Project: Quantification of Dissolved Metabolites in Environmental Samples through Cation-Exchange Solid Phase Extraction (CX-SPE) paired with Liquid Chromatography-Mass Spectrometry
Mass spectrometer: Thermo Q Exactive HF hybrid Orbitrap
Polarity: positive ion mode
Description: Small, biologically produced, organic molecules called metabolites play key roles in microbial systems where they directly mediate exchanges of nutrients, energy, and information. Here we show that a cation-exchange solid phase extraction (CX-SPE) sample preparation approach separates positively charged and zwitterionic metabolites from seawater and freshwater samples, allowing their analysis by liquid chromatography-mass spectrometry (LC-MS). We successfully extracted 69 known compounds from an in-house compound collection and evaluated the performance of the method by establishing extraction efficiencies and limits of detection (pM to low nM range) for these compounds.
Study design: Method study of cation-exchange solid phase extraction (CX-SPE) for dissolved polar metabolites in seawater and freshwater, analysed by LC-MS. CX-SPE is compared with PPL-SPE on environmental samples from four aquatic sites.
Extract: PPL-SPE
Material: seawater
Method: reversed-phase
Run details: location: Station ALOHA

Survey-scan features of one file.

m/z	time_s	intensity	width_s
152.107	82	7.3e4	3
114.531	82	3.7e5	3
118.050	82	1.6e5	3
198.113	82	1.5e5	6
208.097	82	1.5e5	4
116.017	82	1.2e5	3
169.017	82	1.2e5	3
251.070	82	1.2e5	3
252.144	82	1.2e5	3
201.034	82	1.2e5	2
194.066	82	1.1e5	3
212.067	82	1.1e5	3
418.135	82	1.0e5	41
246.055	82	1.0e5	2
175.034	82	1.0e5	3
217.107	82	9.4e4	2
248.051	82	7.4e4	3
123.536	83	2.9e5	4
105.070	83	1.5e5	6
146.552	83	1.5e5	4
262.165	83	1.2e5	3
127.050	83	8.4e4	2
221.128	83	7.9e4	2
170.557	83	7.5e4	1
188.092	83	7.5e4	3
197.081	83	7.0e4	4
125.071	83	3.8e5	4
122.060	83	3.0e5	27
292.139	83	1.5e5	4
328.150	83	1.3e5	6
157.050	83	1.1e5	4
311.172	83	1.1e5	2
205.039	83	7.4e4	2
297.097	83	7.1e4	2
148.112	83	6.4e4	2
289.089	83	3.3e5	3
284.134	83	2.9e5	3
107.061	83	1.6e5	3
312.165	83	1.6e5	3
210.149	83	1.5e5	14
327.155	83	1.2e5	28
355.150	83	1.2e5	22
328.139	83	9.4e4	57
231.134	83	9.4e4	2
196.170	83	8.7e4	7
330.176	83	8.1e4	2
230.102	83	7.5e4	16
271.081	83	7.3e4	21
160.097	83	1.1e5	6
208.133	83	1.0e5	5
135.081	83	9.5e4	47
438.201	83	8.1e4	2
371.097	83	7.3e4	5
199.108	84	1.2e5	3
420.244	84	9.7e4	5
209.129	84	8.3e4	5
291.134	84	6.7e4	3
188.074	84	1.3e5	2
341.229	84	1.2e5	2
228.123	84	9.3e4	10
310.129	84	7.3e4	53
225.087	84	7.0e4	3
186.113	84	4.6e5	3
318.152	84	3.5e5	3
156.102	84	3.3e5	4
204.123	84	2.9e5	4
169.047	84	2.8e5	3
214.143	84	1.7e5	3
147.065	84	9.9e4	2
154.550	84	8.7e4	2
197.079	84	7.7e4	7
226.039	85	3.2e5	3
134.036	85	2.9e5	3
265.118	85	1.9e5	11
138.055	85	1.7e5	3
191.965	85	1.5e5	3
193.964	85	1.3e5	3
203.023	85	1.2e5	2
123.055	85	7.7e4	2
143.042	85	7.4e4	2
139.039	85	7.0e4	5
382.207	85	6.3e4	2
129.055	85	2.9e5	3
181.047	85	2.3e5	3
260.113	85	1.7e5	4
122.528	85	1.6e5	3
242.011	85	1.5e5	2
131.534	85	1.4e5	2
211.108	85	7.9e4	6
414.234	85	7.1e4	1
176.092	85	5.5e5	3
239.175	85	5.0e5	3
141.055	85	3.9e5	4
249.123	85	2.6e5	3
517.211	85	2.3e5	3
183.113	85	2.3e5	4
227.066	85	6.7e4	2
159.065	86	3.5e5	3
267.134	86	1.5e5	33
338.123	86	7.4e4	4
165.055	86	7.1e4	3
140.071	86	6.9e4	5
280.154	86	1.1e5	20
168.066	86	6.8e4	6
310.150	86	7.8e4	2
340.139	86	7.6e4	30
167.082	86	7.0e4	3
242.102	86	6.8e4	3
117.103	87	1.8e5	3
360.129	87	1.3e5	58
181.097	87	1.1e5	7
341.123	87	7.2e4	4
278.139	87	6.9e4	8
269.150	87	6.4e4	7
112.022	87	2.9e5	3
140.143	87	2.3e5	3
105.037	87	1.3e5	3
133.076	87	8.8e4	2
255.123	87	6.7e4	3
311.113	87	6.7e4	5
358.244	88	4.4e5	3
225.123	88	1.8e5	3
150.091	88	1.5e5	9
221.128	88	6.6e4	3
226.107	88	9.9e4	16
243.134	88	9.2e4	3
229.119	88	1.3e5	4
181.086	88	1.1e5	14
321.145	88	8.1e4	6
244.118	88	7.2e4	13
298.201	88	7.1e4	3
121.076	89	1.0e5	3
230.139	89	8.4e4	3
189.060	89	7.0e4	3
344.171	89	6.8e4	8
238.165	89	5.0e5	3
210.134	89	3.8e5	3
325.140	89	2.0e5	58
314.124	89	1.0e5	76
416.155	89	9.5e4	82
432.150	89	9.3e4	48
210.113	89	9.0e4	16
187.097	89	8.7e4	17
260.001	89	8.2e4	61
248.149	89	8.0e4	3
324.181	89	7.6e4	13
319.165	89	7.2e4	2
198.149	89	6.8e4	3
277.098	89	6.4e4	7
193.107	89	4.5e5	3
109.065	89	4.2e5	3
173.081	89	3.4e5	3
482.227	89	2.6e5	2
137.060	89	1.4e5	42
190.107	89	1.4e5	3
388.124	89	1.2e5	46
226.053	89	1.1e5	176
487.182	89	8.6e4	2
395.145	89	7.1e4	38
218.139	90	5.1e5	3
292.154	90	1.3e5	13
281.150	90	1.2e5	10
175.971	90	8.8e4	3
147.044	90	8.7e4	2
296.113	90	8.2e4	26
222.149	90	6.7e4	9
378.140	90	6.4e4	9
241.155	90	6.4e4	3
156.066	90	7.2e4	3
109.076	90	7.2e4	3
171.065	90	1.7e5	4
211.058	90	1.2e5	3
110.522	90	1.1e5	43
306.191	90	9.8e4	4
292.139	90	8.5e4	3
177.969	90	8.5e4	3
302.160	90	6.5e4	2
153.055	90	1.6e5	16
349.147	90	1.5e5	3
193.061	90	8.9e4	3
446.166	90	6.7e4	4
344.192	91	4.1e5	3
262.129	91	1.6e5	4
266.175	91	1.4e5	7
279.134	91	1.1e5	30
327.165	91	1.0e5	3
384.129	91	1.0e5	36
190.964	91	1.0e5	2
383.145	91	9.9e4	36
188.966	91	9.4e4	2
274.129	91	7.7e4	12
170.027	91	2.5e5	4
442.135	91	9.4e4	8
460.145	91	8.0e4	9
399.140	91	6.5e4	7
402.140	91	1.2e5	49
242.102	91	8.6e4	10
232.119	91	7.9e4	4
205.107	92	1.4e5	3
290.160	92	8.3e4	40
